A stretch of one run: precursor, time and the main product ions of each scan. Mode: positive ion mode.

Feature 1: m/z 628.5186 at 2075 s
485.3486; 1000 / 628.5257; 271 / 359.1996; 210 / 611.4896; 201 / 486.3534; 168 / 626.5320; 132 / 612.4951; 121 / 487.3567; 75 / 486.4856; 66 / 415.2541; 53 / 468.3341; 51 / 283.2469; 47 / 119.0739; 42 / 411.7654; 39 / 424.3813; 37 / 387.2499; 36 / 317.2643; 35 / 360.2307; 35

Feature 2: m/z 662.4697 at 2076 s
341.3397; 1000 / 386.3651; 961 / 660.6352; 923 / 254.1274; 817 / 274.1781; 663 / 516.3923; 663 / 309.2020; 644 / 133.0903; 615 / 642.5096; 567 / 643.5030; 558 / 276.1575; 548 / 527.4237; 529 / 287.1542; 519 / 562.4958; 519 / 443.2559; 500 / 265.1507; 490 / 114.0864; 481 / 385.3805; 481

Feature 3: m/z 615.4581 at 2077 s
415.2458; 1000 / 359.1949; 852 / 471.3199; 770 / 133.0827; 605 / 353.2092; 447 / 341.3381; 423 / 309.2059; 399 / 597.4711; 385 / 397.2487; 378 / 485.3506; 368 / 342.3611; 357 / 89.0508; 309 / 385.3730; 282 / 360.2158; 258 / 102.1180; 247 / 315.2788; 247 / 416.2535; 230 / 613.5496; 203

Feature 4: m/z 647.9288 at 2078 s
645.4890; 1000 / 385.3579; 488 / 107.0829; 333 / 644.6157; 249 / 262.1104; 224 / 549.3700; 214 / 408.7261; 204 / 101.0678; 199 / 297.3050; 199 / 583.5052; 194 / 353.1965; 184 / 111.1454; 179 / 310.3110; 174 / 336.2386; 174 / 437.3446; 169 / 535.4153; 164 / 645.6821; 164 / 292.2071; 159

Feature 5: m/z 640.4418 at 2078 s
309.1966; 1000 / 622.6161; 987 / 353.2184; 806 / 638.5522; 740 / 385.3651; 647 / 297.2987; 626 / 343.3111; 620 / 265.1502; 613 / 499.3502; 586 / 341.3465; 540 / 371.2279; 540 / 441.2874; 480 / 623.5209; 453 / 520.5477; 447 / 386.3550; 440 / 557.4265; 433 / 636.3954; 433 / 415.2438; 427

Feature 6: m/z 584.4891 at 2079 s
441.3206; 1000 / 584.4892; 345 / 315.1830; 301 / 442.3240; 242 / 582.5967; 169 / 371.2192; 120 / 291.2340; 108 / 567.4642; 92 / 581.6019; 58 / 143.0206; 48 / 581.4843; 47 / 536.3715; 45 / 546.4777; 44 / 538.3492; 40 / 443.3292; 38 / 165.0840; 37 / 327.2083; 35 / 262.1508; 34

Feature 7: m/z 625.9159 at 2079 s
485.3473; 1000 / 359.2048; 219 / 611.4808; 212 / 486.3565; 147 / 415.2701; 73 / 397.2498; 63 / 325.3107; 60 / 291.2275; 54 / 623.4627; 48 / 417.3640; 47 / 133.0825; 41 / 119.0916; 35 / 607.4532; 35 / 335.2362; 33 / 612.4771; 33

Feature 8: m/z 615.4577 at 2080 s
341.3302; 1000 / 615.4587; 893 / 415.2376; 649 / 385.3689; 518 / 485.3399; 467 / 613.5077; 447 / 386.3882; 405 / 591.3397; 396 / 597.4697; 390 / 309.1805; 387 / 353.2224; 387 / 359.2112; 318 / 265.1599; 310 / 471.3372; 310 / 333.1803; 274 / 612.5070; 259 / 298.3095; 256 / 397.2893; 247

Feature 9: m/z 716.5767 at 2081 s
716.5685; 1000 / 573.4007; 521 / 699.5417; 331 / 574.4037; 211 / 700.5400; 180 / 447.2632; 78 / 575.4081; 51 / 417.3710; 48 / 291.2356; 40 / 121.0630; 35 / 91.0515; 23 / 530.3444; 22 / 133.0720; 22 / 424.2747; 21 / 503.2841; 21 / 275.2385; 21 / 101.0681; 21 / 701.5370; 20

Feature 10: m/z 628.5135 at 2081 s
485.3446; 1000 / 611.4838; 346 / 486.3522; 218 / 628.5195; 217 / 359.2076; 215 / 612.4879; 108 / 360.2070; 71 / 291.2228; 57 / 487.3522; 50 / 626.5512; 44 / 613.4619; 36 / 609.4679; 33 / 471.3198; 31 / 417.3690; 30

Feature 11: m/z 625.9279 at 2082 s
485.3455; 1000 / 611.4928; 328 / 359.2053; 321 / 486.3506; 178 / 291.2308; 88 / 415.2681; 87 / 341.3453; 58 / 121.0605; 55 / 612.5117; 55 / 326.3236; 42 / 397.2639; 42 / 325.3078; 38 / 499.3734; 34 / 417.3678; 34 / 283.2741; 33 / 360.2129; 33 / 585.3009; 33

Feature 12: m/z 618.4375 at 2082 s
616.5917; 1000 / 341.3521; 800 / 615.4417; 688 / 616.4538; 575 / 427.2931; 387 / 615.5793; 375 / 485.2726; 346 / 385.3807; 337 / 386.3820; 337 / 591.3477; 308 / 327.1881; 304 / 528.4304; 288 / 333.1847; 262 / 601.4979; 262 / 613.3317; 254 / 265.1736; 246 / 543.3787; 246 / 283.2403; 238

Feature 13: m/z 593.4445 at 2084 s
385.3664; 1000 / 341.3289; 943 / 591.5200; 874 / 590.4464; 843 / 591.3958; 761 / 579.4800; 729 / 327.1924; 705 / 343.3128; 484 / 117.0833; 472 / 309.1863; 459 / 271.2768; 447 / 377.1919; 428 / 445.3978; 415 / 405.3437; 396 / 353.2208; 384 / 573.3978; 384 / 524.3653; 358 / 581.5732; 358

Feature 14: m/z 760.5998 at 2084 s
743.5693; 1000 / 617.4219; 943 / 744.5685; 677 / 618.4353; 341 / 745.5698; 246 / 291.2299; 174 / 619.4333; 173 / 758.6436; 173 / 121.0586; 165 / 757.6296; 162 / 289.2443; 128 / 299.0717; 114 / 363.2008; 104 / 275.2410; 102 / 491.2849; 99 / 573.4230; 99 / 105.0655; 91 / 102.1229; 88

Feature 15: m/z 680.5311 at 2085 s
680.5215; 1000 / 678.5063; 562 / 677.4990; 500 / 341.3277; 86 / 275.2071; 68 / 624.3538; 65 / 287.1629; 64 / 436.3235; 60 / 640.8768; 56 / 403.3492; 50 / 503.6144; 50 / 305.2165; 48 / 437.2099; 46 / 472.2884; 46 / 383.3618; 45 / 387.3528; 45 / 401.2502; 45 / 343.2411; 44

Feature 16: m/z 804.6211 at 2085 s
661.4456; 1000 / 787.5854; 835 / 788.5925; 800 / 662.4540; 594 / 275.2300; 577 / 417.3693; 548 / 369.3501; 400 / 663.4398; 337 / 783.8444; 331 / 272.1806; 320 / 309.2372; 297 / 790.5724; 297 / 788.8658; 291 / 285.1646; 257 / 371.2735; 257 / 433.1959; 240 / 131.1105; 234 / 789.5970; 234

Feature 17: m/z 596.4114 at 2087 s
594.5712; 1000 / 299.2914; 985 / 579.4984; 781 / 133.0800; 571 / 441.3361; 428 / 581.4617; 398 / 577.5055; 388 / 593.5455; 373 / 341.3535; 347 / 385.3695; 332 / 527.0323; 311 / 265.1508; 296 / 591.3410; 296 / 594.7441; 291 / 302.3071; 281 / 569.3309; 281 / 271.2292; 275 / 387.3503; 275

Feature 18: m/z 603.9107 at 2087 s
601.4693; 1000 / 311.3319; 255 / 297.3083; 180 / 313.2488; 165 / 523.4131; 153 / 516.2602; 141 / 366.2550; 138 / 450.4173; 138 / 101.0691; 129 / 392.3040; 129 / 302.2616; 123 / 350.2507; 123 / 280.2163; 114 / 540.3573; 114 / 462.0732; 111 / 102.1218; 108 / 391.2631; 108 / 416.2943; 108

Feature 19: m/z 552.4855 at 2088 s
550.6201; 1000 / 549.4297; 197 / 550.4653; 163 / 343.3163; 162 / 298.3526; 97 / 285.2776; 90 / 535.4740; 58 / 401.3701; 56 / 296.3377; 54 / 532.4307; 44 / 286.2824; 42 / 536.4708; 38 / 299.3585; 31

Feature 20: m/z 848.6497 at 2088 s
832.6086; 1000 / 848.6432; 556 / 133.0977; 359 / 309.2874; 338 / 280.1791; 331 / 369.3687; 317 / 417.3739; 268 / 247.7616; 260 / 269.2894; 253 / 833.6185; 253 / 485.4190; 246 / 289.2599; 225 / 736.3745; 225 / 291.2560; 218 / 91.0445; 211 / 274.2292; 204 / 360.1747; 197 / 705.5038; 197

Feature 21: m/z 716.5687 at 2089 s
716.5649; 1000 / 573.3973; 545 / 699.5360; 313 / 574.4073; 172 / 700.5410; 133 / 447.2632; 73 / 575.4004; 53 / 291.2191; 53 / 701.5394; 50 / 121.0544; 41 / 448.2583; 37 / 417.3647; 27 / 699.8145; 24 / 485.3512; 23 / 341.3309; 20 / 467.3239; 18 / 309.1815; 18 / 335.2571; 17

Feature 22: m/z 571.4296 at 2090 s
371.2163; 1000 / 568.5744; 920 / 309.1880; 696 / 427.2974; 532 / 569.5942; 528 / 569.4279; 517 / 283.1641; 507 / 547.3392; 453 / 133.0804; 408 / 385.3675; 388 / 341.3258; 378 / 353.2090; 353 / 441.3158; 323 / 372.2434; 319 / 386.3689; 319 / 448.4188; 274 / 289.1650; 269 / 485.3120; 269

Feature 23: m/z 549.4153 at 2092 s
298.3465; 1000 / 547.4513; 841 / 343.3063; 805 / 285.2750; 486 / 530.3921; 452 / 546.5031; 376 / 535.4531; 316 / 341.3446; 237 / 503.4180; 237 / 111.1060; 198 / 333.1580; 189 / 265.1654; 186 / 312.2662; 172 / 362.7305; 172 / 401.3567; 169 / 296.2743; 155 / 455.3330; 155 / 342.3485; 152

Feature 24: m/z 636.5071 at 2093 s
633.4609; 1000 / 634.4781; 860 / 633.6274; 160 / 634.6657; 89 / 619.5016; 72 / 341.3311; 71 / 507.3174; 62 / 382.3829; 56 / 423.3512; 55 / 441.3028; 52 / 199.1562; 49 / 397.2325; 49 / 622.5987; 48 / 620.5140; 45 / 634.1099; 45 / 288.1807; 43 / 618.4636; 43 / 359.2660; 41

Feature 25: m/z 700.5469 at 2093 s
700.5475; 1000 / 698.5575; 142 / 681.5362; 116 / 315.2802; 91 / 285.2680; 91 / 310.2869; 88 / 373.3287; 81 / 685.4926; 78 / 686.5284; 77 / 291.2272; 76 / 503.3147; 73 / 545.4359; 62 / 309.2925; 59 / 429.2668; 57 / 557.3715; 55 / 522.4457; 51 / 351.2210; 47 / 307.2430; 45

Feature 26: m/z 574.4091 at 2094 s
572.5164; 1000 / 377.2216; 554 / 327.1913; 500 / 354.2356; 469 / 91.0454; 439 / 527.4334; 439 / 102.1188; 431 / 572.3339; 400 / 309.2556; 392 / 571.3870; 362 / 279.1950; 346 / 313.2552; 339 / 328.1942; 323 / 341.3391; 323 / 299.7229; 300 / 548.2874; 300 / 377.9845; 292 / 385.3802; 285

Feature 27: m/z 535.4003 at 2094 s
533.4728; 1000 / 281.2991; 800 / 293.1566; 772 / 387.2325; 533 / 532.4580; 533 / 500.3497; 433 / 299.3179; 428 / 472.3136; 372 / 285.1559; 333 / 489.8098; 333 / 147.0483; 300 / 532.6431; 294 / 331.1546; 289 / 499.4619; 289 / 492.4525; 278 / 117.0618; 272 / 265.1062; 267 / 462.3821; 250

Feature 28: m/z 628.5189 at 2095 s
485.3471; 1000 / 486.3491; 333 / 359.2032; 332 / 628.5128; 224 / 611.4891; 167 / 360.2066; 81 / 612.4924; 78 / 291.2349; 55 / 335.2514; 46 / 487.3503; 46 / 613.4833; 37

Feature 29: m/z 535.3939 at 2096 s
517.3835; 1000 / 533.4877; 970 / 499.3650; 673 / 532.4529; 570 / 95.0799; 515 / 445.3244; 388 / 533.2810; 388 / 500.3612; 364 / 131.0821; 345 / 489.4101; 345 / 533.6236; 345 / 471.3519; 327 / 350.8419; 303 / 501.3839; 303 / 282.2815; 297 / 292.1757; 297 / 518.3954; 297 / 281.3004; 279

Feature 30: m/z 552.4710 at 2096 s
550.6249; 1000 / 343.3190; 279 / 298.3374; 126 / 285.2726; 116 / 401.3557; 63 / 286.2860; 59 / 299.2892; 54 / 415.2666; 44 / 438.2944; 43 / 547.3274; 42 / 503.2884; 40 / 344.3124; 39 / 549.5029; 39 / 411.3024; 35 / 509.3948; 34 / 457.3101; 33 / 111.0297; 32 / 534.3981; 32

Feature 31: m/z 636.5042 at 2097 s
634.4734; 1000 / 633.4645; 813 / 633.6517; 130 / 636.4973; 109 / 441.3210; 62 / 619.4545; 54 / 105.0637; 48 / 311.2904; 48 / 259.1157; 47 / 622.5933; 47 / 353.2242; 44 / 111.0639; 44 / 600.5705; 44 / 102.1248; 42 / 97.0931; 36 / 310.3019; 34 / 270.1306; 33 / 571.4844; 32

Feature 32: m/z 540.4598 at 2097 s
271.1520; 1000 / 397.2954; 962 / 398.2932; 263 / 272.1547; 231 / 538.4341; 121 / 291.2363; 100 / 101.0581; 92 / 121.0590; 71 / 525.4323; 67 / 411.3105; 61 / 537.5089; 60 / 292.2386; 55 / 273.1313; 54 / 342.3026; 52 / 537.3961; 51 / 103.0532; 49 / 109.0934; 46 / 106.0707; 45

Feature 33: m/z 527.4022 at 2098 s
525.4979; 1000 / 327.2041; 971 / 525.4023; 857 / 524.5114; 449 / 455.3104; 381 / 509.4442; 381 / 341.3241; 341 / 397.2659; 318 / 511.2406; 301 / 102.1204; 284 / 282.3147; 244 / 493.4256; 244 / 314.3544; 239 / 284.1641; 233 / 385.3896; 227 / 481.2960; 227 / 117.0849; 222 / 304.1504; 216

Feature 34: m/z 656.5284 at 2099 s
459.2717; 1000 / 638.5990; 608 / 641.4781; 600 / 654.5890; 481 / 513.3372; 392 / 485.3514; 374 / 653.5832; 298 / 460.3053; 285 / 637.5296; 285 / 639.4729; 285 / 397.3523; 238 / 311.2823; 213 / 653.9524; 213 / 310.2978; 208 / 654.3674; 208 / 486.3287; 200 / 135.1055; 196 / 551.7435; 196

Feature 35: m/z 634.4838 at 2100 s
632.5867; 1000 / 547.3602; 534 / 548.3525; 472 / 631.3941; 460 / 441.3167; 404 / 618.6266; 379 / 423.3035; 342 / 289.1200; 335 / 133.1111; 317 / 614.4296; 317 / 631.6182; 273 / 155.0698; 261 / 275.1949; 261 / 287.1804; 261 / 126.0781; 255 / 617.4186; 255 / 619.5784; 255 / 284.2772; 248

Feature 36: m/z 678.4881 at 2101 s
676.5687; 1000 / 120.0472; 893 / 331.1691; 828 / 551.3285; 699 / 105.0628; 677 / 256.2531; 667 / 292.2485; 656 / 465.2349; 646 / 675.5606; 635 / 335.2375; 592 / 657.4847; 581 / 482.3744; 549 / 303.1274; 538 / 586.4314; 538 / 662.4711; 538 / 552.3145; 527 / 302.9914; 516 / 532.4098; 516

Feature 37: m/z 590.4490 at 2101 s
590.4513; 1000 / 588.5496; 108 / 310.3145; 100 / 570.4725; 76 / 102.1144; 64 / 411.3673; 57 / 587.4926; 55 / 573.3971; 46 / 331.3396; 45 / 552.4536; 45 / 105.0924; 44 / 117.0850; 43 / 543.3776; 43 / 111.0271; 42 / 586.7078; 40 / 282.3230; 39 / 299.2800; 39 / 421.3627; 38

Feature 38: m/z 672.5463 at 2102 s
529.3727; 1000 / 672.5392; 583 / 530.3737; 394 / 655.5132; 271 / 403.2302; 258 / 656.5168; 173 / 531.3710; 78 / 404.2344; 70 / 121.0643; 55 / 291.2323; 36

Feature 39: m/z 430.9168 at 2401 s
158.9615; 1000 / 294.9329; 593 / 315.1499; 303 / 429.3180; 230 / 158.0405; 179 / 311.3059; 139 / 415.1638; 134 / 274.1140; 96 / 295.2671; 87 / 301.1573; 87 / 362.9173; 87 / 271.2460; 79 / 401.2709; 66 / 383.0988; 64 / 293.0838; 58 / 376.1032; 53 / 401.9745; 49 / 297.2296; 38

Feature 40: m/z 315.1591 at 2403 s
315.1593; 1000 / 313.2191; 497 / 313.0981; 310 / 313.3158; 277 / 117.0604; 213 / 158.9617; 213 / 299.1836; 206 / 301.2544; 187 / 285.2414; 129 / 259.1522; 84

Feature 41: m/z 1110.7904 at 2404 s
430.9100; 1000 / 838.8453; 442 / 566.8886; 266 / 702.8691; 225 / 431.9005; 80 / 974.8046; 60 / 839.8493; 52 / 158.9698; 51 / 294.9485; 39 / 839.1498; 32 / 301.1363; 32

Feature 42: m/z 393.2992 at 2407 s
393.2953; 1000 / 329.0688; 74 / 122.0196; 67 / 288.9590; 63 / 377.3545; 63 / 98.1051; 51 / 332.2158; 50 / 357.1140; 50 / 313.0684; 49 / 281.1530; 46 / 301.2166; 46 / 373.1870; 39 / 371.1359; 38 / 259.1711; 35 / 391.1913; 31 / 347.2709; 29 / 333.9731; 28 / 391.3387; 28

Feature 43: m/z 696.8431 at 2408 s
352.8840; 1000 / 560.8599; 965 / 430.9285; 252 / 462.2018; 248 / 413.2756; 217 / 681.4962; 204 / 325.1093; 196 / 561.0167; 196 / 423.2088; 191 / 370.1515; 187 / 312.0809; 178 / 349.8834; 178 / 379.9178; 174 / 289.1209; 165 / 516.9216; 165 / 393.3012; 161 / 399.2124; 156 / 294.9620; 152

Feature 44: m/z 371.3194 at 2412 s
101.0537; 1000 / 111.0411; 439 / 329.1759; 177 / 284.0084; 157 / 118.0710; 149 / 95.0766; 141 / 270.0585; 137 / 337.2465; 137 / 328.0462; 133 / 315.1097; 129 / 355.1106; 129 / 335.2592; 125 / 110.0601; 118 / 369.1410; 114 / 332.2286; 110 / 325.9649; 102 / 287.0579; 90 / 330.1924; 86

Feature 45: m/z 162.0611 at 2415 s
105.0630; 1000 / 117.1026; 321 / 107.0732; 271 / 118.0611; 204 / 97.0941; 177 / 120.0478; 144

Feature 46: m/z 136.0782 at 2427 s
91.0470; 1000 / 92.0450; 500 / 120.0466; 252 / 91.9263; 44

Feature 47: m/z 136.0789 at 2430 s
91.0483; 1000 / 92.0501; 535 / 89.0408; 215 / 91.5493; 134 / 91.1352; 81

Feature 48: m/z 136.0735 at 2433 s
91.0511; 1000 / 120.0501; 224

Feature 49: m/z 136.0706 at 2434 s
91.0478; 1000 / 92.0457; 176 / 120.0359; 110 / 70.4475; 72 / 107.4824; 50 / 117.7051; 47

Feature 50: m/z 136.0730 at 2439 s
91.0473; 1000 / 92.0472; 136 / 75.7557; 106 / 101.3440; 96 / 111.6875; 86

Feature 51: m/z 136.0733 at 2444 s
91.0430; 1000 / 92.0553; 809 / 93.9786; 68

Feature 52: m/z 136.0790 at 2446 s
91.0467; 1000 / 92.0480; 598 / 103.7266; 333 / 91.2256; 132 / 84.1345; 94 / 90.9841; 57 / 91.7838; 50 / 91.4855; 44

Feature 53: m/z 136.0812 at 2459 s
91.0456; 1000 / 92.0522; 120 / 91.9516; 86 / 92.9534; 64

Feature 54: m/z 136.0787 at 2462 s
91.0492; 1000 / 92.0488; 255 / 120.0428; 242 / 90.9503; 44

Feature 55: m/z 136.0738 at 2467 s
91.0478; 1000 / 92.0489; 136 / 118.0630; 65 / 92.9940; 34

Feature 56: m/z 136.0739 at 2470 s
91.0489; 1000 / 92.0553; 195 / 90.9898; 59 / 92.4851; 42 / 120.3491; 42

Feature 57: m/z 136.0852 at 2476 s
91.0478; 1000 / 92.0422; 337 / 120.0664; 158 / 117.0438; 54

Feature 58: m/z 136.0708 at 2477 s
91.0465; 1000 / 120.0412; 198 / 92.0385; 113 / 90.9666; 51

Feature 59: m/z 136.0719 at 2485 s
91.0445; 1000 / 120.0450; 576 / 121.0645; 294 / 92.0390; 277 / 118.0548; 249 / 122.0746; 119 / 104.0089; 73

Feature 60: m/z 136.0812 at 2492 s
91.0499; 1000 / 120.0386; 453 / 92.0573; 125 / 123.1140; 62

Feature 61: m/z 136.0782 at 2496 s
91.0451; 1000 / 120.0407; 219 / 94.8685; 98 / 95.1340; 76

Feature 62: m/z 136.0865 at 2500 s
91.0472; 1000 / 92.0439; 114 / 120.0355; 80 / 46.0290; 48

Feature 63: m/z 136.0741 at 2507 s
91.0468; 1000 / 92.0485; 179 / 120.0363; 153 / 117.0625; 84

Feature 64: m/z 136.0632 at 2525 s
91.0497; 1000 / 92.0515; 330 / 114.9691; 94 / 118.0579; 49

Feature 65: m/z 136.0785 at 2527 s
91.0498; 1000 / 92.0460; 289 / 86.0513; 98 / 119.0702; 89

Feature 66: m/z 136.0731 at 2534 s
91.0454; 1000 / 92.0432; 253 / 118.0668; 121 / 91.9407; 70

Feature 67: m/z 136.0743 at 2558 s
91.0460; 1000 / 92.0519; 139 / 120.0470; 137 / 91.3076; 33

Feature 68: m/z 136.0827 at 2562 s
91.0497; 1000 / 106.0393; 149 / 118.0615; 149 / 120.0613; 149 / 92.0539; 119

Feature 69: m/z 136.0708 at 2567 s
91.0503; 1000 / 92.0507; 349 / 49.3437; 134 / 103.3110; 59 / 90.9168; 55 / 91.3114; 49 / 91.2202; 39 / 91.7925; 36

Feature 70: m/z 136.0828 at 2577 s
91.0477; 1000 / 92.0396; 106 / 97.0073; 52 / 93.0185; 35 / 90.0427; 32

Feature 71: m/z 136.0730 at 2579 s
91.0475; 1000 / 120.0416; 140 / 106.0791; 103 / 92.0515; 98 / 90.9723; 51 / 91.9928; 34 / 94.8947; 34

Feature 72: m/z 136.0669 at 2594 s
91.0491; 1000 / 92.0487; 694 / 93.4380; 136 / 92.1387; 74

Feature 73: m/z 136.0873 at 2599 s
91.0484; 1000 / 92.0536; 114 / 120.2921; 106 / 119.0524; 102 / 93.3898; 59 / 91.4519; 43

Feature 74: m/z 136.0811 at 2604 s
91.0461; 1000 / 92.0484; 142 / 120.0399; 106 / 94.0215; 46

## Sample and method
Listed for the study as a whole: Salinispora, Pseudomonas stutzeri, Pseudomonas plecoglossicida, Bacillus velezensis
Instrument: micrOTOF-Q II
Preparation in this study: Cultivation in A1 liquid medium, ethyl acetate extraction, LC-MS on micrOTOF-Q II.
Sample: extract: ethyl acetate; material: culture extract; medium: A1 liquid medium
Title: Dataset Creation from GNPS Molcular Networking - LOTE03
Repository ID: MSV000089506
